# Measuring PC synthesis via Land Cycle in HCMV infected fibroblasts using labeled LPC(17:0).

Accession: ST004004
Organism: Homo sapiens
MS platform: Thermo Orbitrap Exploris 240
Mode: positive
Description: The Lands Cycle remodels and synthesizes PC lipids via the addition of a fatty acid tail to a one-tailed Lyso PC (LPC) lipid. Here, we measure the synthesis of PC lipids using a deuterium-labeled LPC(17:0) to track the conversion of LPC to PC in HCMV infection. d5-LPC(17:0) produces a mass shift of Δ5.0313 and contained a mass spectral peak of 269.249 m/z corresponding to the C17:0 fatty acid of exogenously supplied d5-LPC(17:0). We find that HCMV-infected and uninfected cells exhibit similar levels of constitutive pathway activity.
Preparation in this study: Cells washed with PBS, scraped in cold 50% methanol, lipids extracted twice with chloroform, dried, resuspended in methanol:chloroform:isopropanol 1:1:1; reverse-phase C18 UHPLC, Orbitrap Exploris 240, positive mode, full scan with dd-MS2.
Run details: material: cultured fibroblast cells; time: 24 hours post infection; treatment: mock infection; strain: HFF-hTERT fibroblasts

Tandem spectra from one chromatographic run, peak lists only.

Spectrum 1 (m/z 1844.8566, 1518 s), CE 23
180.012 84
181.304 77
275.927 87
396.158 100
438.804 94
632.304 77

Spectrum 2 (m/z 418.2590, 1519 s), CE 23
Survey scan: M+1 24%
52.383 75
54.791 93
65.201 73
65.813 100
74.607 72
78.445 69
92.400 70
129.515 73
141.104 67
147.995 76
165.360 75
169.296 70

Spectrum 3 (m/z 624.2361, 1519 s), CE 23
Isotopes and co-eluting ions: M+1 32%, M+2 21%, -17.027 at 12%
89.916 56
102.063 63
202.089 100
217.994 62
298.233 58
337.122 64
368.311 66
389.122 63
433.021 77

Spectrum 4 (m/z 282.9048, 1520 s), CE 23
202.089 100
207.134 61

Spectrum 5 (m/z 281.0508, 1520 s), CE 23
55.519 45
63.263 49
65.106 44
69.874 39
102.616 44
124.173 56
200.260 42
281.051 100

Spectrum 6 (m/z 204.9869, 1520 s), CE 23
48.075 11
77.880 14
105.864 12
202.135 17
204.987 100

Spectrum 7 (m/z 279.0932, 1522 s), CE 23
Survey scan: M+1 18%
51.980 4
111.045 4
158.832 4
228.963 5
230.085 5
279.093 100

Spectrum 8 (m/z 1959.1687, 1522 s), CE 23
202.089 100
217.856 44
228.964 64
242.019 62
243.908 55
257.022 45
381.771 51
462.864 55
634.708 52
668.142 48
782.625 49

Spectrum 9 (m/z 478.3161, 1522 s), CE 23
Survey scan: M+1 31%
88.978 100
112.013 65
179.028 71
191.115 75
204.962 80
222.767 81

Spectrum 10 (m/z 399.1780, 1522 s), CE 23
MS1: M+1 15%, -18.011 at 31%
50.985 2
110.147 2
138.104 2
202.066 4
228.969 3
267.037 2
347.901 2
350.759 2
399.178 100

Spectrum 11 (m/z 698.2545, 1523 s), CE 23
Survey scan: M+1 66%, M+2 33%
161.084 60
228.963 65
295.103 100
307.985 58
344.766 51
369.122 77
369.850 52
385.412 56
410.416 58

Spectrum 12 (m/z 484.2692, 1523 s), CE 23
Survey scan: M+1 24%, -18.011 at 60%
134.146 30
151.918 29
216.900 33
228.959 100
228.974 63
229.107 37
254.810 35
350.290 34
355.130 30
461.091 37
464.723 32
484.275 81

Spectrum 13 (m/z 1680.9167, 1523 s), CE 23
164.012 57
193.168 58
216.836 56
228.965 100
364.018 66
1302.296 74
1342.450 63
1455.215 76
1665.464 72

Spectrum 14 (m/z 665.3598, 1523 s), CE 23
74.036 99
127.971 97
135.038 98
209.162 100
335.337 96

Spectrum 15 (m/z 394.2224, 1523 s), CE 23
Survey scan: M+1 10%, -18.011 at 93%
55.904 100
78.951 73
267.026 78
355.795 81

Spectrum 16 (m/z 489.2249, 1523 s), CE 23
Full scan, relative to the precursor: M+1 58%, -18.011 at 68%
58.021 5
132.944 6
228.969 5
310.320 6
361.056 7
469.389 6
489.225 100

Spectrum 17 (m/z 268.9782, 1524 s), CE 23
50.843 74
58.716 73
62.987 76
81.602 68
171.294 100
200.496 93
204.739 73

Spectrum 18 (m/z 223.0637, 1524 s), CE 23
63.072 18
159.800 17
223.063 100

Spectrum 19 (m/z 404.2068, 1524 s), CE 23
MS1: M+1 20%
105.858 67
139.102 67
202.089 100
347.859 58

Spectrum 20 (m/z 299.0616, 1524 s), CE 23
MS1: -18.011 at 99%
124.057 27
225.128 53
228.971 100
275.704 26

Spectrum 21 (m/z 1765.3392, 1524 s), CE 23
171.269 69
175.498 61
190.166 57
202.089 100
261.789 58
269.777 62
292.883 56
333.203 67
482.496 75
593.573 62
726.825 69
840.881 62
881.659 74
920.742 69
1674.733 62

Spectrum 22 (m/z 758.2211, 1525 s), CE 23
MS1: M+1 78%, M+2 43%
149.045 14
167.056 7
213.011 5
221.085 17
225.043 11
239.095 17
281.051 29
295.103 6
299.061 100
341.020 14
355.070 40
359.028 32
415.036 39
429.089 49
475.000 6
503.107 50
683.031 5
758.218 9

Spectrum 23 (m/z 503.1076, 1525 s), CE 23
69.061 31
72.007 30
100.033 30
149.045 42
167.055 32
179.815 28
180.056 34
202.089 54
265.225 31
281.051 49
288.993 31
299.062 100
415.037 95
449.515 34

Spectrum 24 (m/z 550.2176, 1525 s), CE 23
59.205 83
61.526 90
101.838 78
103.182 95
180.766 91
325.498 82
415.119 93
475.938 100

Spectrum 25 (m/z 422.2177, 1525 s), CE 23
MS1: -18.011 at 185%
52.437 54
53.012 56
53.336 58
59.390 64
71.571 59
91.168 51
177.917 50
202.089 100
272.601 53

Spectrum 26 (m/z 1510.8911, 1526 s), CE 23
158.692 26
168.320 33
172.208 28
181.268 31
202.089 57
228.963 100
228.976 29
235.423 29
262.038 27
354.602 28
462.461 28
548.929 29
594.803 30
624.541 28
724.074 29
866.362 33
993.190 29
1474.213 36

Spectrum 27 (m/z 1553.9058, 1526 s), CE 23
189.510 64
202.089 100
216.475 63
241.896 66
310.267 64
477.277 68
503.416 62
518.300 61
671.219 73
792.350 62
1172.278 73
1520.169 72

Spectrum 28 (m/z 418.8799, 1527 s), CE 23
52.973 84
57.779 94
62.848 88
76.369 93
77.144 93
90.827 100
116.219 79
171.332 85
214.461 92
227.439 95

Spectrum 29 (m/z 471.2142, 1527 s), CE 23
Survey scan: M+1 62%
51.014 17
202.078 100
305.313 17
471.215 99

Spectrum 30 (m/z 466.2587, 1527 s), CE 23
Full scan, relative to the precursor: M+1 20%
69.991 19
73.037 19
89.994 18
202.078 100
228.970 21

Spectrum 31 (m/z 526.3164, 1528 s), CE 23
73.050 17
197.978 19
202.077 100
280.892 19
348.029 16
429.728 17
437.985 19

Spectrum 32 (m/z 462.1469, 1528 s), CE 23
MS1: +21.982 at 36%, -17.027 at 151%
50.985 21
68.083 21
87.043 21
99.131 17
202.078 100
212.918 19
228.972 22
392.126 17

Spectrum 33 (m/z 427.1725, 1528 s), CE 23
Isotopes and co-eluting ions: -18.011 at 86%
71.025 16
72.942 19
88.978 23
202.078 100
206.948 17
344.248 18
427.173 79

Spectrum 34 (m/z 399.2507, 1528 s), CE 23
51.932 17
89.123 18
187.942 18
190.010 19
202.078 100
228.961 25
323.082 21
365.136 20

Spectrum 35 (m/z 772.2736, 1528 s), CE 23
80.948 18
88.978 18
201.138 19
202.078 100
226.129 19
228.970 17
283.332 17
447.385 20

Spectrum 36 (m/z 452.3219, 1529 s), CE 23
116.086 17
122.102 15
202.078 100
216.875 16

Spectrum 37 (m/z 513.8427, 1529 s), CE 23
152.136 19
202.078 100
345.892 15
401.996 18
409.218 19
431.026 19

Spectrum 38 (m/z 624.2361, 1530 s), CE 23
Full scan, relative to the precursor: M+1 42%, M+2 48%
93.265 86
106.541 85
165.328 85
259.658 81
321.031 80
431.774 100

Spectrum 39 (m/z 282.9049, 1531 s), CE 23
55.815 100
65.814 84
98.697 93
205.570 97
253.719 91

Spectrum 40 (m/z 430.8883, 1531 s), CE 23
50.990 62
63.086 57
68.022 54
68.964 57
70.946 68
109.976 59
174.089 57
179.966 64
360.029 60
361.025 100
370.347 60

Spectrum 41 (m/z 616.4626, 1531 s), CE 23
93.051 83
101.065 81
218.804 88
228.966 93
280.299 85
411.996 88
463.089 100

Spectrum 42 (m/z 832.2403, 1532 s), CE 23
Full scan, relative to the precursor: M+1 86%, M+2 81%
107.967 11
116.958 12
144.996 13
221.084 13
225.043 16
239.095 13
243.269 11
271.225 10
281.051 13
299.062 39
355.070 100
415.037 17
429.090 21
472.559 12
503.107 10

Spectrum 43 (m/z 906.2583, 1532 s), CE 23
95.856 34
136.019 34
228.967 47
298.171 37
355.070 100
392.967 33
429.089 78

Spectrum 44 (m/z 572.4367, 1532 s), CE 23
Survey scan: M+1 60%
63.028 85
69.949 100
314.109 79
353.391 82
549.602 87

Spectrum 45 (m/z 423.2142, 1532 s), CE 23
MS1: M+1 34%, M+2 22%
169.975 5
202.089 10
263.186 6
423.214 100

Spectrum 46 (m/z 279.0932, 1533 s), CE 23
55.930 3
88.978 4
176.878 4
202.000 4
222.253 4
279.093 100

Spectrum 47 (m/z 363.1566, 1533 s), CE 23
51.962 24
65.885 22
72.072 21
108.854 23
131.067 23
178.204 23
202.089 41
226.761 22
228.961 24
233.055 60
252.768 22
274.299 22
363.157 100

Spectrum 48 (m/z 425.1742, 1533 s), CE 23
50.950 24
108.970 24
186.923 27
228.970 29
259.779 28
425.174 100

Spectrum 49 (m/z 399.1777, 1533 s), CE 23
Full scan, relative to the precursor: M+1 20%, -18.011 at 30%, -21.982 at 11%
153.963 3
177.063 3
183.137 2
228.966 5
399.178 100

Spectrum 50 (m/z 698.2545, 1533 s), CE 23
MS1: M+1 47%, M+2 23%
110.005 74
198.940 71
209.070 97
228.961 82
295.104 88
349.743 75
544.410 85
640.732 76
667.708 100

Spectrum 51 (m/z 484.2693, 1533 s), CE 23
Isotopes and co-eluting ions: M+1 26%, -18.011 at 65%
52.972 24
99.907 26
144.092 25
202.089 43
318.171 23
422.849 23
464.211 26
484.276 100

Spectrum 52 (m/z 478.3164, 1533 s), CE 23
59.976 53
73.923 58
202.089 100
228.970 74
292.072 54
368.793 63
371.797 50

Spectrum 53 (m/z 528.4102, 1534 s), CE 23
75.957 86
137.003 89
159.833 90
179.020 95
201.141 94
242.227 89
305.981 85
367.660 100
479.480 96

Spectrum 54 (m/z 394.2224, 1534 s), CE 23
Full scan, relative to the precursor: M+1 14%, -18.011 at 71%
64.992 100
78.900 86
134.033 88
161.089 90
300.795 96

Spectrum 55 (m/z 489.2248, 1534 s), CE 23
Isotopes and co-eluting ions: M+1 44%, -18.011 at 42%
94.910 6
202.089 10
202.813 5
228.967 8
264.004 6
298.363 6
314.273 5
331.726 6
399.099 5
489.225 100

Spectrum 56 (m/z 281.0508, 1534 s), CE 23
143.032 18
231.001 26
249.874 16
281.052 100

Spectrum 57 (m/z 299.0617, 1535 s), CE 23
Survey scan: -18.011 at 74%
63.044 47
88.978 39
108.944 37
116.943 36
202.089 77
225.128 100

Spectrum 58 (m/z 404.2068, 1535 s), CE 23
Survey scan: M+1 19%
79.939 37
180.875 39
202.089 81
228.972 100

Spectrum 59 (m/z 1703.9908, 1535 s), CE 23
192.284 54
199.333 55
202.089 100
236.424 63
309.703 56
349.721 70
505.310 59
556.591 57
774.730 61
876.104 65
899.368 61

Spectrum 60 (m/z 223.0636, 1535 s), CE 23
56.083 15
58.986 12
107.125 17
173.135 15
223.063 100

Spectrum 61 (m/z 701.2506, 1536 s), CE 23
100.034 72
136.858 97
162.141 70
229.805 71
244.751 75
336.261 69
545.114 100
545.660 69

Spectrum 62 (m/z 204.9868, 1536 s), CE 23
96.975 12
165.163 13
182.777 12
202.090 23
204.987 100

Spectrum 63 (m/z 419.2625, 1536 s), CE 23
55.082 77
71.983 83
78.076 82
88.978 91
209.117 100
249.024 91
382.347 91
400.479 86

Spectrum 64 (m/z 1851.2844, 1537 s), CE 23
158.603 34
168.870 36
202.089 56
215.628 34
228.959 100
228.974 74
277.865 38
307.012 28
500.085 33
598.468 44
612.160 36
968.136 40
1029.277 37
1089.568 42
1153.936 37

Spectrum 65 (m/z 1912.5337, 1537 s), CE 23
155.385 81
401.071 84
1349.838 94
1410.036 100

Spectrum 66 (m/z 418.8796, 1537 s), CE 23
50.909 67
51.930 69
55.961 69
59.045 67
70.062 71
98.045 69
203.965 71
228.967 100
417.018 68

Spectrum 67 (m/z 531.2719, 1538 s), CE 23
77.005 28
88.966 23
88.978 31
93.033 23
304.011 21
347.426 19
502.477 21
531.272 100

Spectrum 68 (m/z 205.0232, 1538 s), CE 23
55.911 6
82.045 7
88.978 9
170.211 9
205.023 100

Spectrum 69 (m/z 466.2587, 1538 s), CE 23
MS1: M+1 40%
202.006 95
259.109 88
328.104 100
426.284 81

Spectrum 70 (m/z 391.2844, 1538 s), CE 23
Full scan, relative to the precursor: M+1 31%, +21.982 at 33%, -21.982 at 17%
56.978 100
84.037 93
281.057 87
310.812 97
363.302 89
380.842 95

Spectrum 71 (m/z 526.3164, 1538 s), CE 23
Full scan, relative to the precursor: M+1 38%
79.912 96
116.045 86
129.845 94
145.924 100
169.914 97
467.229 95

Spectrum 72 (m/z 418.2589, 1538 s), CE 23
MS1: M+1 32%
57.048 71
228.965 100
311.928 73
327.126 74
384.363 76

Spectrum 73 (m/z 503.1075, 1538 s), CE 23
86.113 24
129.053 26
135.176 31
140.870 28
242.059 26
281.051 39
299.062 70
344.974 27
359.030 28
371.999 27
415.037 100

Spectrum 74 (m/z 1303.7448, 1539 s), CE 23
176.895 94
198.780 86
268.148 74
323.393 73
392.208 85
681.520 100
986.287 85
1279.336 86
